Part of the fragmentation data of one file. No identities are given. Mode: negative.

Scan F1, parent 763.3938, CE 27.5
71.013, 7
78.985, 7
79.956, 12
80.964, 74
85.028, 4
87.007, 2
94.980, 19
101.024, 3
106.980, 3
122.975, 4
125.024, 4
134.975, 5
148.990, 7
152.985, 8
164.985, 15
206.997, 4
225.007, 24
507.156, 3
763.394, 100

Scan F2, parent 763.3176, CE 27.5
59.012, 20
95.049, 35
181.086, 100
182.090, 5
209.117, 3
269.082, 10
283.098, 4
299.092, 8
311.092, 10
314.116, 14
315.052, 5
326.116, 9
329.139, 37
330.142, 4
341.139, 19

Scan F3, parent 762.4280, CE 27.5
61.987, 100

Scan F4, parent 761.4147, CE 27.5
71.012, 11
78.985, 8
79.956, 17
80.964, 94
85.028, 4
87.007, 4
94.980, 20
106.980, 4
122.975, 4
125.023, 3
134.975, 6
148.990, 7
152.985, 5
164.985, 11
225.007, 17
761.414, 100

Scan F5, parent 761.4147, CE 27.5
71.013, 9
73.028, 3
78.985, 7
79.956, 16
80.964, 92
85.028, 4
87.007, 4
94.980, 23
101.023, 4
106.980, 5
122.975, 5
125.023, 4
134.975, 7
148.990, 8
152.985, 10
164.985, 18
206.997, 4
225.007, 28
505.172, 3
761.415, 100

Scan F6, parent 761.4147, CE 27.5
71.013, 8
78.985, 6
79.956, 14
80.964, 79
85.028, 3
87.008, 3
94.980, 17
101.023, 3
106.980, 3
122.975, 3
125.023, 3
134.975, 5
148.991, 7
152.985, 6
164.985, 14
206.997, 3
225.007, 19
505.176, 3
761.415, 100

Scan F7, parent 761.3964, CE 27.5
59.012, 8
61.987, 15
71.012, 5
83.049, 4
88.987, 3
101.023, 4
125.023, 3
126.903, 3
163.112, 3
165.018, 7
171.102, 4
175.039, 3
195.065, 3
195.138, 9
205.123, 6
209.118, 100
210.121, 5
223.133, 76
224.136, 5
227.129, 18
253.092, 10
445.205, 5
459.224, 12
651.338, 3

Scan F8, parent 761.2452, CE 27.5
57.033, 12
83.013, 4
109.028, 8
123.044, 6
125.023, 100
133.028, 5
137.023, 22
145.029, 5
151.039, 7
159.044, 7
161.024, 28
161.060, 4
163.039, 4
165.018, 4
175.039, 10
177.019, 14
187.040, 7
217.050, 4
229.050, 4
243.030, 11
245.081, 7
255.030, 8
271.061, 10
273.040, 5
287.057, 6
289.072, 19
299.053, 5
389.067, 8
407.076, 21
433.092, 5
473.183, 8
591.187, 11
609.197, 18
610.197, 5
635.214, 6
761.245, 7

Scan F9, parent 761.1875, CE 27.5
60.992, 8
61.987, 14
72.992, 18
88.987, 60
89.023, 8
161.023, 25
174.031, 5
175.039, 12
209.118, 16
211.039, 4
223.134, 5
224.047, 6
239.072, 14
315.014, 7
330.052, 7
331.060, 6
345.039, 4
355.062, 6
356.069, 5
367.060, 6
371.055, 6
383.056, 9
384.060, 7
423.087, 4
436.094, 6
540.085, 5
563.110, 5
579.107, 7
580.115, 36
581.122, 17
593.125, 5
597.119, 5
598.126, 100
599.130, 32
611.136, 18
743.180, 5

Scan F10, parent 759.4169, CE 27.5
57.033, 3
59.013, 6
61.987, 12
71.013, 6
73.028, 2
85.028, 5
89.023, 4
96.959, 2
97.065, 5
101.023, 6
113.023, 3
151.112, 12
169.122, 75
170.126, 3
171.102, 13
211.133, 7
213.112, 8
229.144, 4
253.093, 4
327.217, 17
449.202, 4
759.417, 100

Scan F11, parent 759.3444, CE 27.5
60.992, 16
88.987, 100
89.023, 8
596.112, 3

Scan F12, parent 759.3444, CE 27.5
60.992, 16
88.987, 100
89.023, 8
596.112, 3

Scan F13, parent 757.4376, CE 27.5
59.012, 6
71.012, 5
83.049, 5
101.023, 4
129.091, 3
163.112, 4
171.102, 4
181.123, 4
197.117, 8
199.133, 4
209.118, 100
210.121, 7
211.133, 14
227.128, 12
235.081, 3
253.093, 17
293.212, 14
295.227, 3
311.223, 77
312.226, 6

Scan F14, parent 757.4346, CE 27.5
59.012, 13
61.987, 13
71.012, 100
71.057, 4
78.958, 94
89.023, 4
96.968, 8
101.023, 4
109.065, 5
152.995, 53
163.112, 5
171.102, 67
181.123, 3
197.117, 12
199.097, 12
199.132, 4
201.112, 12
207.102, 14
211.133, 6
225.112, 10
235.082, 5
253.092, 10
277.217, 95
278.220, 10
291.197, 4
293.214, 8
295.227, 3
309.207, 6
311.224, 14
445.200, 14
447.214, 21
448.218, 3
465.224, 4
721.414, 3
757.431, 58

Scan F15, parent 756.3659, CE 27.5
61.987, 100
209.118, 6

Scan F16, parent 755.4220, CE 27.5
59.012, 4
83.049, 5
101.023, 4
111.080, 5
163.112, 4
165.127, 3
197.118, 24
209.118, 100
210.121, 6
211.133, 4
227.128, 11
253.093, 12
291.197, 14
309.207, 33
310.210, 3

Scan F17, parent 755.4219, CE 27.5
59.012, 6
71.012, 4
83.049, 5
101.023, 4
111.080, 6
163.112, 4
197.118, 30
209.118, 100
210.121, 7
211.134, 5
227.128, 13
235.082, 3
253.093, 16
291.197, 14
309.207, 48
310.210, 5

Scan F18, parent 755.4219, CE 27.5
59.012, 4
71.012, 5
83.049, 5
101.023, 3
163.112, 3
171.102, 8
209.118, 100
210.121, 8
211.133, 47
212.137, 3
227.128, 15
235.082, 3
251.165, 4
253.093, 11
291.196, 32
292.201, 3
309.207, 11

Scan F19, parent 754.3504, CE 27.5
61.987, 100

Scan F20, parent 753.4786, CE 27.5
55.018, 7
57.033, 8
59.013, 26
61.987, 9
71.013, 96
72.992, 5
73.028, 26
75.008, 3
78.958, 22
81.033, 3
83.013, 16
85.028, 53
87.008, 5
89.023, 5
99.008, 11
101.023, 14
109.065, 4
113.024, 7
131.034, 18
152.995, 11
171.103, 3
197.117, 5
207.102, 9
209.118, 16
211.134, 4
225.112, 6
253.094, 6
275.202, 5
291.198, 4
293.212, 8
307.230, 4
309.207, 7
607.422, 23
608.432, 3
651.409, 9
753.486, 100

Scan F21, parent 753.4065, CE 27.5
59.013, 8
71.013, 7
83.049, 5
101.023, 5
109.065, 5
163.112, 10
165.127, 4
197.117, 7
207.102, 14
209.118, 100
210.121, 5
225.113, 7
227.128, 12
245.191, 6
253.093, 12
289.181, 25
291.197, 3
307.191, 25
309.207, 9

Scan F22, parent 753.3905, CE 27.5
59.013, 14
61.987, 100
71.012, 16
73.028, 4
78.958, 5
85.028, 5
87.008, 4
88.987, 4
89.023, 9
96.959, 7
97.028, 4
101.023, 11
109.065, 4
113.023, 5
125.023, 4
163.112, 4
171.102, 4
175.039, 6
195.138, 12
197.118, 8
207.102, 10
209.117, 24
225.113, 21
227.128, 5
235.082, 5
253.092, 7
277.217, 9
289.181, 8
295.228, 88
296.233, 7
300.997, 4
307.191, 6
309.208, 9
397.134, 19
415.146, 21
461.204, 3

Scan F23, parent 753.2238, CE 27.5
119.013, 6
125.023, 5
147.008, 4
149.023, 10
164.047, 8
175.003, 32
190.026, 72
191.031, 5
205.050, 100
206.054, 6
223.061, 11
265.072, 4
289.072, 4
300.999, 13
367.103, 3
529.156, 6
547.167, 15
753.224, 7

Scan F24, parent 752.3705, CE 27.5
61.987, 100

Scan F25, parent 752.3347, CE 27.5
61.987, 100

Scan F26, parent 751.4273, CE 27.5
57.033, 3
59.013, 14
61.987, 85
69.033, 3
71.013, 15
72.992, 6
75.007, 19
78.958, 5
85.028, 17
87.007, 7
89.023, 3
95.013, 5
99.007, 8
113.023, 22
116.927, 12
152.995, 3
175.024, 4
195.139, 12
205.123, 3
223.133, 17
249.061, 3
277.218, 8
289.180, 3
293.212, 4
295.228, 31
296.232, 3
545.296, 4
751.427, 100

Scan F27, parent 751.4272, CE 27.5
59.012, 15
71.013, 13
73.028, 4
83.049, 7
85.028, 7
89.023, 7
95.049, 4
101.023, 10
109.065, 4
111.080, 7
113.023, 4
161.045, 4
167.107, 5
171.102, 3
177.128, 12
179.143, 3
195.138, 22
197.118, 5
205.123, 7
211.133, 8
221.118, 64
222.122, 4
223.133, 60
224.136, 4
235.082, 6
239.128, 100
240.132, 7
253.093, 23
275.202, 7
291.197, 46
292.200, 4
293.212, 85
294.216, 9
457.208, 4
475.219, 14
751.426, 10

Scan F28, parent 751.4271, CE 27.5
59.013, 6
71.013, 5
89.023, 3
101.023, 5
111.080, 6
167.107, 3
179.143, 3
195.138, 10
197.118, 24
205.123, 9
211.133, 4
223.133, 100
224.137, 7
235.082, 6
253.093, 16
291.197, 15
309.207, 52
310.210, 5
459.223, 10

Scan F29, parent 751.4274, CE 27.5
59.013, 7
71.013, 6
89.023, 4
101.023, 5
111.080, 10
113.023, 3
167.107, 3
169.122, 5
179.143, 3
195.138, 10
197.118, 51
198.121, 3
199.133, 4
205.123, 10
211.133, 8
221.118, 4
223.133, 100
224.137, 7
235.082, 4
253.093, 23
263.201, 4
291.197, 21
309.207, 72
310.211, 7
459.223, 7

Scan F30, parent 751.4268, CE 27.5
59.012, 6
71.012, 4
89.023, 3
101.023, 4
111.080, 7
167.107, 3
179.143, 4
195.138, 10
197.118, 33
205.123, 10
211.133, 5
223.133, 100
224.137, 7
235.082, 5
253.093, 15
291.196, 14
309.207, 47
310.211, 5
459.223, 10

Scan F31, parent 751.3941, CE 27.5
69.907, 5
71.013, 9
78.958, 4
78.985, 9
79.956, 13
80.964, 87
85.028, 3
87.007, 3
94.979, 16
106.980, 4
122.975, 4
125.023, 4
134.975, 7
148.990, 7
152.985, 8
164.986, 15
169.122, 5
196.894, 3
197.118, 3
206.996, 5
225.007, 29
255.233, 4
495.154, 4
751.394, 100

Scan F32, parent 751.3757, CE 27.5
59.013, 19
61.987, 59
71.012, 10
83.049, 8
85.028, 4
87.008, 4
89.023, 5
96.959, 4
101.023, 7
113.023, 4
116.927, 3
125.024, 4
163.112, 6
165.128, 3
169.123, 32
175.039, 5
191.055, 11
197.118, 65
198.122, 4
209.118, 100
210.121, 6
227.128, 7
253.092, 6
687.321, 28
688.320, 6
719.349, 50
720.351, 12
751.377, 60

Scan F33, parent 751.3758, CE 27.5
59.012, 12
61.987, 100
71.012, 10
80.915, 9
89.023, 7
101.023, 7
113.024, 3
113.096, 6
119.034, 3
125.023, 3
209.118, 12
223.133, 3
235.081, 4
293.212, 52
294.215, 4
300.999, 4
397.134, 26
415.146, 14
691.355, 4

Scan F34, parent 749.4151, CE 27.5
71.012, 8
78.985, 8
79.956, 14
80.964, 76
85.028, 2
87.007, 3
94.980, 18
101.023, 2
106.980, 3
122.975, 5
125.024, 3
134.975, 6
148.990, 6
152.985, 5
164.985, 10
225.007, 17
255.232, 3
493.174, 3
749.414, 100

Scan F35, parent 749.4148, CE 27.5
71.012, 10
78.984, 7
79.956, 18
80.964, 100
87.007, 5
94.980, 26
106.980, 5
122.974, 5
134.975, 7
148.990, 7
152.985, 7
164.985, 17
225.007, 19
255.232, 3
749.414, 67

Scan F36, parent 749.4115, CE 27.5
57.033, 2
59.013, 12
61.987, 2
68.997, 1
69.033, 2
71.013, 17
72.992, 5
73.028, 2
75.007, 18
78.958, 1
85.028, 19
87.008, 6
89.023, 3
95.013, 4
99.008, 10
103.002, 2
113.023, 18
115.002, 2
117.018, 3
129.018, 2
167.107, 2
175.024, 3
179.143, 2
195.138, 9
197.153, 1
205.123, 5
223.133, 25
224.138, 1
249.060, 3
275.201, 2
293.212, 14
294.216, 2
455.193, 1
473.202, 3
543.281, 3
749.411, 100

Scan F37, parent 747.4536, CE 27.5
57.033, 3
59.013, 15
71.012, 20
72.992, 7
75.007, 23
85.028, 26
87.007, 7
89.023, 3
95.012, 5
99.008, 14
113.023, 27
117.018, 3
163.112, 5
175.024, 4
209.118, 39
227.128, 3
255.233, 100
256.236, 8
505.301, 4
715.427, 97
716.430, 23
747.455, 73

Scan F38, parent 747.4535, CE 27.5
59.012, 12
71.012, 19
72.992, 6
75.007, 21
85.028, 22
87.007, 7
89.023, 4
95.012, 5
99.007, 14
113.023, 25
117.018, 3
163.113, 4
175.024, 4
209.118, 70
210.121, 5
227.128, 5
255.233, 50
256.236, 5
715.427, 100
716.430, 23
747.453, 70

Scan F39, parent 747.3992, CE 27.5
71.013, 7
78.985, 5
79.956, 11
80.964, 66
85.028, 3
87.007, 2
94.980, 16
101.023, 3
106.980, 3
122.974, 5
125.023, 2
134.975, 4
148.990, 5
152.986, 5
164.985, 11
206.996, 3
225.007, 13
255.233, 4
747.398, 100

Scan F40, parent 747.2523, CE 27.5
59.012, 100
455.174, 4
473.180, 4
512.132, 12
526.149, 14
527.155, 4
601.197, 5
614.202, 78
615.204, 16
646.192, 10
687.231, 5
747.252, 57

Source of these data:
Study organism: Carya illinoinensis
Mass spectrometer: Q Exactive
Dataset: Reference metabolome of Carya illinoinensis, several tissues, redundant spectra removed
